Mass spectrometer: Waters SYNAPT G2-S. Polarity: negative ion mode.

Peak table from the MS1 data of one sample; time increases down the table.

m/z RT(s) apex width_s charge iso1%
347.187 489 4.1e2 17 - -
315.255 490 5.0e3 3 - -
638.333 490 2.4e3 7 - -
355.250 490 2.1e3 3 - -
723.383 490 1.6e3 3 - -
778.371 490 3.4e2 3 - -
271.064 491 2.5e3 3 - -
295.228 491 1.6e3 5 - -
443.209 491 7.3e2 4 - -
531.072 491 6.2e2 39 1 29
297.244 491 3.3e2 17 - -
531.063 492 5.6e2 35 - -
271.228 493 1.1e3 5 - -
809.401 493 5.6e2 14 - -
287.129 494 2.6e3 6 - -
291.197 494 9.8e2 4 - -
809.390 494 3.5e2 8 - -
524.280 496 1.9e3 8 - -
249.114 496 9.1e2 9 - -
724.385 497 4.3e3 6 - -
612.332 497 1.8e3 7 - -
552.309 497 6.9e2 7 - -
299.223 497 6.7e2 6 - -
317.213 497 4.5e2 10 - -
500.280 498 1.1e3 7 - -
588.333 499 1.4e3 7 - -
279.233 500 3.6e3 4 - -
554.303 500 1.8e3 4 - -
367.212 500 8.9e2 6 1 18
419.172 501 5.9e2 24 - -
374.169 501 5.9e2 27 - -
309.173 501 3.9e2 20 - -
349.204 501 3.0e2 6 - -
953.437 502 4.3e2 19 - -
439.159 502 3.1e2 35 - -
363.217 503 1.6e3 4 - -
395.154 503 9.3e2 3 - -
233.154 503 8.8e2 3 - -
337.238 503 8.4e2 3 - -
277.217 503 6.0e2 9 - -
363.182 504 2.1e3 10 1 24
791.387 504 4.6e2 8 - -
534.240 505 3.8e2 14 - -
423.172 505 3.4e2 9 - -
422.328 507 1.2e3 4 - -
512.336 507 9.2e2 5 - -
343.229 507 5.2e2 18 - -
614.331 507 4.5e2 5 - -
955.457 508 3.2e3 38 1 54
317.212 508 1.2e3 9 - -
464.280 508 4.4e2 9 - -
978.443 508 3.1e2 15 - -
301.144 509 8.2e2 6 - -
393.139 509 7.8e2 4 - -
361.201 509 6.6e2 11 - -
456.089 509 5.3e2 17 - -
567.022 509 3.1e2 38 - -
293.212 510 4.9e3 4 1 22
500.227 510 2.1e3 30 1 18
794.407 510 7.5e2 78 - -
330.176 510 6.7e2 16 1 27
533.234 510 6.0e2 17 - -
499.220 511 4.4e2 12 - -
263.128 512 9.3e2 9 - -
457.092 512 3.3e2 16 - -
313.240 513 1.7e3 5 - -
271.228 513 1.5e3 5 - -
500.729 513 1.3e3 30 - -
334.175 513 1.3e3 17 - -
269.212 513 7.0e2 9 - -
479.268 513 3.8e2 9 - -
297.243 514 2.8e3 4 1 27
343.249 514 4.9e2 6 - -
375.185 514 4.2e2 17 - -
710.438 515 2.8e3 4 - -
373.167 515 1.7e3 29 - -
371.244 515 1.2e3 6 - -
315.254 515 5.7e2 8 - -
351.256 515 4.9e2 6 - -
255.233 516 2.1e3 7 - -
112.985 516 1.0e3 5 - -
171.946 516 5.8e2 24 - -
531.306 516 3.8e2 5 - -
289.144 516 3.0e2 4 - -
566.347 518 3.3e3 5 - -
501.230 518 4.0e2 21 - -
977.440 519 3.9e2 16 - -
511.219 519 3.4e2 12 - -
431.243 520 6.9e2 3 - -
957.474 520 3.9e2 9 - -
355.248 520 3.7e2 15 - -
725.397 521 2.5e3 3 - -
793.403 521 1.8e3 69 - -
595.290 521 1.2e3 42 1 37
343.228 522 1.5e3 3 - -
377.197 522 3.2e2 17 - -
345.171 524 1.0e3 9 1 27
281.248 524 8.8e2 5 - -
529.302 525 1.2e3 4 - -
436.283 525 4.5e2 5 - -
271.228 526 7.8e2 7 - -
568.333 526 4.7e2 19 - -
377.246 526 4.3e2 8 - -
395.154 527 2.6e3 6 - -
363.215 527 6.6e2 5 - -
956.466 529 9.4e2 8 - -
794.394 529 3.6e2 16 - -
283.263 529 3.2e2 14 - -
373.203 530 2.7e3 6 1 22
300.260 530 5.8e2 5 - -
717.363 531 1.1e3 5 1 58
264.160 531 4.7e2 14 - -
432.165 531 3.5e2 8 - -
580.364 532 5.1e3 3 - -
462.300 532 2.3e3 3 - -
251.129 532 6.9e2 9 - -
415.173 532 6.4e2 6 - -
369.145 533 1.8e3 14 1 21
329.176 533 4.1e2 8 - -
385.120 533 4.0e2 15 - -
415.270 533 3.2e2 11 - -
265.147 533 3.0e2 17 - -
552.368 534 5.1e3 4 1 24
492.347 534 2.8e3 4 - -
571.291 535 1.6e3 13 1 18
554.349 535 9.2e2 5 - -
367.248 535 6.0e2 6 - -
249.150 536 8.1e2 4 - -
278.116 538 1.2e3 4 - -
791.391 538 4.1e2 21 - -
437.222 538 3.6e2 19 - -
433.237 540 6.3e2 60 - -
628.386 540 5.3e2 6 - -
399.187 540 4.8e2 9 - -
359.187 540 4.3e2 12 - -
451.201 541 2.1e3 15 - -
325.111 541 1.2e3 6 - -
550.353 541 1.2e3 10 1 24
530.076 541 4.5e2 9 - -
387.218 542 8.5e2 4 1 34
397.169 542 7.9e2 4 - -
253.050 542 5.8e2 25 - -
265.107 542 5.5e2 7 - -
678.361 542 3.2e2 6 - -
313.112 543 1.2e3 4 - -
505.303 543 8.7e2 4 - -
433.229 543 3.0e2 5 - -
325.185 544 3.6e2 8 - -
255.231 544 3.1e2 16 - -
452.204 545 4.2e2 26 - -
568.365 546 1.2e3 4 - -
429.191 546 6.5e2 10 1 32
295.228 546 6.3e2 6 - -
446.180 546 5.3e2 5 - -
731.383 546 3.0e2 8 - -
297.243 547 3.0e3 8 1 24
745.396 547 1.5e3 7 - -
636.391 547 7.5e2 4 - -
309.146 547 3.6e2 6 - -
351.127 548 4.5e3 5 - -
292.132 548 3.1e3 4 1 12
397.169 548 1.4e3 5 - -
596.296 548 3.2e2 5 - -
313.112 549 1.8e3 6 - -
265.145 551 3.7e2 14 - -
377.273 551 3.4e2 18 - -
508.343 554 4.7e3 4 - -
429.288 554 7.7e2 3 - -
293.180 554 5.0e2 17 - -
498.932 554 4.2e2 16 - -
333.171 554 4.0e2 5 - -
375.149 556 1.3e3 3 - -
345.206 556 1.3e3 3 - -
339.128 558 2.4e3 4 1 17
118.924 558 5.3e2 29 - -
597.306 559 4.4e2 6 - -
341.143 560 7.7e2 8 - -
381.171 560 3.6e2 8 - -
316.948 560 3.1e2 12 - -
660.426 562 6.9e2 4 - -
188.986 562 6.6e2 38 - -
429.162 563 2.7e3 5 - -
385.193 563 6.7e2 7 - -
285.117 564 1.1e3 13 1 27
443.302 564 4.1e2 5 - -
227.201 565 2.5e3 3 - -
283.111 565 7.7e2 16 - -
497.252 565 6.1e2 5 - -
299.259 566 1.4e3 11 1 26
427.182 566 9.6e2 8 - -
349.004 566 6.7e2 22 - -
263.060 566 4.2e2 29 - -
530.071 567 1.0e3 43 - -
253.051 567 6.2e2 15 - -
248.960 567 5.6e2 18 - -
567.024 567 4.2e2 13 - -
381.171 567 4.0e2 7 - -
432.193 567 3.3e2 13 - -
509.290 567 3.0e2 8 - -
377.273 568 5.7e2 43 - -
285.243 568 4.1e2 4 - -
554.381 568 4.0e2 4 - -
449.329 568 4.0e2 4 - -
494.364 568 3.5e2 4 - -
351.149 569 2.0e3 11 1 20
321.205 569 2.0e3 3 - -
297.244 569 1.6e3 4 - -
551.249 569 1.3e3 19 - -
435.206 569 8.0e2 4 1 19
283.264 569 4.8e2 14 - -
419.206 569 4.4e2 15 - -
356.147 569 4.1e2 3 - -
380.273 569 3.0e2 6 - -
371.221 570 1.3e3 5 - -
409.237 570 5.1e2 21 - -
134.894 570 4.7e2 22 - -
337.037 570 3.3e2 19 - -
355.158 571 4.6e3 10 - -
483.274 571 5.1e2 26 1 24
180.973 571 3.6e2 12 - -
339.199 571 3.3e2 11 - -
383.190 573 2.1e3 6 - -
153.019 573 5.1e2 13 - -
481.427 573 4.2e2 11 - -
193.087 574 4.4e2 24 - -
187.097 575 4.7e2 8 - -
431.153 575 4.5e2 13 - -
365.234 576 4.6e3 8 1 19
134.894 576 3.0e3 5 - -
407.154 576 2.3e3 4 1 44
136.892 576 1.1e3 4 - -
437.223 576 8.8e2 5 - -
552.251 576 7.7e2 14 - -
309.101 576 7.3e2 25 - -
433.221 576 5.9e2 4 - -
251.130 576 4.6e2 41 - -
381.231 576 3.2e2 15 - -
567.017 576 3.1e2 6 - -
415.250 577 3.7e3 3 - -
367.265 577 1.1e3 3 - -
178.051 577 3.6e2 49 - -
354.145 578 1.5e3 5 - -
353.143 579 3.7e3 10 - -
555.048 579 4.4e2 12 - -
422.990 579 3.5e2 12 - -
567.024 580 4.8e2 7 - -
251.133 580 3.1e2 10 - -
551.049 581 1.1e3 50 1 24
241.218 581 5.4e2 5 - -
248.961 581 5.0e2 12 - -
353.034 581 4.6e2 35 - -
413.271 582 4.8e3 5 - -
121.029 582 6.1e2 28 - -
457.318 582 5.5e2 8 - -
429.195 582 4.6e2 12 - -
405.175 584 8.2e2 5 - -
349.003 584 4.7e2 32 - -
339.202 584 3.5e2 16 - -
279.233 585 1.1e3 5 - -
337.206 585 3.8e2 11 - -
337.040 585 3.2e2 54 - -
836.585 585 3.1e2 10 - -
200.986 586 8.2e2 55 1 14
342.147 587 5.5e2 12 - -
402.155 588 4.6e2 8 - -
354.175 588 4.0e2 17 - -
369.175 589 7.7e2 16 - -
772.531 589 4.8e2 16 1 47
267.234 589 4.7e2 5 - -
128.928 590 4.0e2 11 - -
318.180 591 3.1e3 15 1 13
657.344 591 1.6e3 12 1 44
273.077 591 4.5e2 10 - -
357.167 591 3.7e2 4 - -
431.193 592 1.4e3 11 1 31
773.542 592 3.1e2 10 - -
385.164 593 5.3e2 22 - -
485.349 593 4.6e2 8 - -
531.070 593 3.9e2 15 - -
383.191 596 3.7e3 21 - -
244.976 596 4.3e2 13 - -
438.959 597 4.2e2 41 - -
114.934 597 3.1e2 20 - -
299.260 598 6.4e2 5 - -
695.326 598 6.3e2 7 - -
491.359 598 4.1e2 8 - -
681.534 598 3.1e2 14 - -
353.164 599 4.1e3 4 1 25
383.154 599 2.3e3 6 1 33
361.203 599 4.4e2 8 - -
545.317 599 3.9e2 17 1 44
135.894 599 3.1e2 45 - -
435.205 600 3.7e2 12 - -
499.367 601 7.2e2 4 - -
539.052 601 3.1e2 39 - -
379.180 602 4.1e3 4 1 27
134.894 602 3.2e3 47 - -
349.237 602 2.0e3 4 - -
409.170 602 2.0e3 4 1 37
136.892 602 1.4e3 12 - -
393.175 602 3.9e2 4 - -
437.221 603 4.4e2 21 - -
116.928 604 4.9e3 109 - -
354.146 604 4.1e2 12 - -
128.928 606 5.0e2 24 - -
327.127 607 7.4e2 25 1 34
836.580 607 3.0e2 10 1 67
353.143 608 9.8e2 38 - -
118.925 608 6.2e2 55 - -
399.181 608 3.1e2 20 - -
199.851 609 5.8e2 8 - -
433.190 609 5.2e2 28 - -
357.165 609 4.3e2 11 - -
168.989 609 3.7e2 21 - -
218.987 609 3.6e2 23 - -
194.906 610 7.4e2 72 - -
256.847 610 4.3e2 40 - -
146.966 610 3.0e2 21 - -
367.180 611 5.5e2 5 - -
295.137 611 5.2e2 13 - -
685.373 611 4.4e2 11 1 41
274.886 612 3.0e2 16 - -
216.854 613 1.7e3 54 - -
144.923 613 1.1e3 93 - -
201.859 613 3.8e2 33 - -
385.198 613 3.0e2 14 - -
433.333 614 3.3e2 7 - -
248.963 614 3.3e2 7 - -
117.928 615 8.8e2 52 - -
283.138 617 7.8e2 16 - -
207.995 617 4.4e2 21 - -
495.316 617 4.4e2 9 - -
778.519 617 3.3e2 8 - -
323.107 618 4.7e2 12 - -
283.265 618 3.7e2 12 - -
433.240 618 3.5e2 9 - -
365.074 619 7.0e2 12 - -
433.062 620 4.9e2 6 - -
350.125 620 3.2e2 10 - -
333.136 621 1.6e3 12 1 11
238.836 621 7.1e2 39 - -
395.189 621 6.5e2 5 1 36
405.067 621 6.0e2 12 - -
669.461 622 8.4e2 4 - -
341.143 622 7.0e2 36 - -
864.616 622 3.6e2 33 - -
307.158 622 3.5e2 17 - -
200.859 623 1.3e3 75 - -
217.854 623 4.7e2 25 - -
222.841 623 4.6e2 23 - -
366.076 623 3.1e2 16 - -
100.933 625 1.3e3 127 - -
777.565 626 5.3e2 23 - -
908.516 626 3.9e2 15 1 56
306.825 626 3.1e2 5 - -
251.129 626 3.0e2 7 - -
904.573 628 5.4e2 20 1 80
862.599 629 9.1e2 13 1 71
776.563 630 8.0e2 20 - -
476.280 630 7.1e2 37 - -
836.585 631 5.0e3 28 1 51
325.184 632 5.0e2 17 - -
437.072 632 3.3e2 11 - -
826.559 632 3.0e2 13 1 38
862.604 634 9.5e2 10 - -
355.114 635 5.1e2 12 - -
433.238 635 3.0e2 16 - -
398.082 635 3.0e2 11 - -
365.142 636 1.5e3 12 1 22
381.114 636 3.1e2 9 - -
369.302 637 4.0e2 7 - -
863.594 637 3.8e2 5 - -
599.325 637 3.7e2 27 - -
465.066 637 3.2e2 16 - -
236.960 637 3.1e2 17 - -
397.079 639 9.1e2 10 - -
377.163 640 7.8e2 12 1 20
283.265 641 3.2e3 4 1 16
381.196 641 2.4e3 4 1 26
411.185 641 9.4e2 4 - -
351.252 641 6.8e2 5 - -
453.396 641 3.9e2 7 - -
409.313 642 3.5e3 4 1 24
409.207 642 2.1e3 4 1 39
409.100 642 3.9e2 13 - -
421.102 643 3.3e2 6 - -
367.159 645 3.7e2 7 - -
599.318 645 3.6e2 12 - -
184.098 645 3.0e2 13 - -
389.163 646 4.3e2 11 - -
354.145 647 3.4e2 25 - -
571.292 648 4.3e2 46 1 35
267.151 648 3.2e2 11 - -
128.928 650 6.1e2 32 - -
477.284 650 3.1e2 15 - -
421.189 651 5.9e2 8 - -
386.238 651 3.0e2 18 - -
313.175 652 1.0e3 6 - -
483.273 652 5.1e2 13 - -
453.130 652 3.0e2 4 - -
